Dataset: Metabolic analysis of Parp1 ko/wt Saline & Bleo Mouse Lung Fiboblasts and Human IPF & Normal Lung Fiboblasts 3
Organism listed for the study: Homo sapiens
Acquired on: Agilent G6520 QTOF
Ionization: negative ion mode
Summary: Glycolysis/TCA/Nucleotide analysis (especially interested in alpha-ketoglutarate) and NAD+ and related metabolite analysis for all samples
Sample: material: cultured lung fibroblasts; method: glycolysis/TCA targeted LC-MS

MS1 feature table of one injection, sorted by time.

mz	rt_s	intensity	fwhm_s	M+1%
896.015	1358	1.9e3	14	-
706.992	1358	1.9e3	239	-
1176.234	1358	1.6e3	14	38
984.008	1358	1.3e3	34	-
961.005	1358	1.2e3	8	-
256.236	1358	1.2e3	34	-
116.967	1358	1.0e3	6	-
940.002	1358	9.1e2	7	-
248.882	1359	1.4e3	25	-
882.022	1360	7.8e2	12	-
827.993	1361	8.5e2	7	-
1005.969	1361	7.8e2	81	-
308.863	1363	7.2e2	9	-
115.074	1364	8.3e2	15	-
487.283	1364	7.6e2	22	-
176.045	1366	8.3e2	19	-
270.933	1370	1.4e3	18	-
325.017	1370	1.2e3	32	-
241.217	1370	8.6e2	66	-
152.938	1370	8.6e2	51	-
112.895	1370	8.1e2	12	-
174.954	1371	2.2e3	113	-
274.049	1372	7.7e2	7	-
312.907	1375	9.1e2	38	-
171.137	1375	8.4e2	14	-
108.900	1376	9.9e2	46	-
230.915	1376	7.9e2	17	-
192.901	1378	1.3e3	33	-
194.905	1379	7.4e2	22	-
191.019	1380	1.5e3	88	-
234.920	1380	1.2e3	52	-
261.060	1381	1.2e3	15	-
168.914	1381	9.3e2	7	-
299.003	1383	7.6e2	49	-
210.927	1384	2.7e3	7	-
248.885	1385	1.1e3	9	-
263.050	1385	8.2e2	51	-
270.880	1386	9.9e2	32	-
171.101	1386	7.4e2	39	-
230.914	1387	7.3e2	13	-
116.970	1388	8.3e2	15	-
241.215	1389	1.0e3	23	-
208.070	1389	7.7e2	43	-
119.136	1390	1.1e3	8	-
191.017	1392	1.5e3	10	-
143.105	1392	9.4e2	24	-
1034.997	1392	7.2e2	11	-
270.932	1393	1.4e3	44	-
176.984	1394	8.3e2	12	-
984.006	1395	1.2e3	20	-
968.001	1397	1.0e3	122	-
152.938	1398	8.1e2	19	-
292.889	1399	1.2e3	32	-
209.933	1399	8.8e2	37	-
487.291	1405	8.1e2	18	-
191.019	1406	1.6e3	92	-
306.073	1407	1.3e3	11	-
288.907	1407	1.2e3	67	-
229.010	1407	7.3e2	39	-
116.969	1408	9.7e2	9	-
246.889	1409	1.9e3	52	-
270.878	1410	8.9e2	10	-
176.983	1410	8.7e2	16	-
959.988	1414	1.9e3	19	-
336.897	1414	1.4e3	48	-
248.884	1414	1.1e3	69	-
285.099	1415	1.2e3	78	-
1005.973	1415	7.5e2	44	-
230.914	1416	7.7e2	27	-
119.136	1417	1.1e3	9	-
116.970	1420	1.1e3	42	-
115.077	1420	9.0e2	19	-
192.902	1420	8.9e2	11	-
134.893	1421	1.0e3	77	-
270.881	1422	9.5e2	25	-
332.913	1423	9.5e2	23	-
856.979	1423	8.4e2	95	-
234.923	1424	1.1e3	20	-
259.922	1424	7.2e2	16	-
292.891	1425	1.1e3	38	-
336.897	1425	1.0e3	12	-
170.907	1426	7.6e2	34	-
176.983	1428	9.6e2	20	-
192.901	1428	8.7e2	7	-
306.857	1429	8.1e2	17	-
959.979	1430	1.4e3	16	-
984.003	1430	1.2e3	21	-
119.135	1430	1.2e3	16	-
755.988	1430	8.1e2	9	-
1080.008	1430	7.7e2	179	-
194.903	1432	7.3e2	27	-
156.944	1434	1.2e3	100	-
152.938	1435	9.6e2	71	-
156.942	1435	8.7e2	8	-
248.040	1436	8.3e2	15	-
332.914	1437	8.9e2	51	-
193.053	1439	1.2e3	171	-
306.855	1441	1.0e3	21	-
248.972	1442	1.4e3	26	-
176.044	1442	1.0e3	83	-
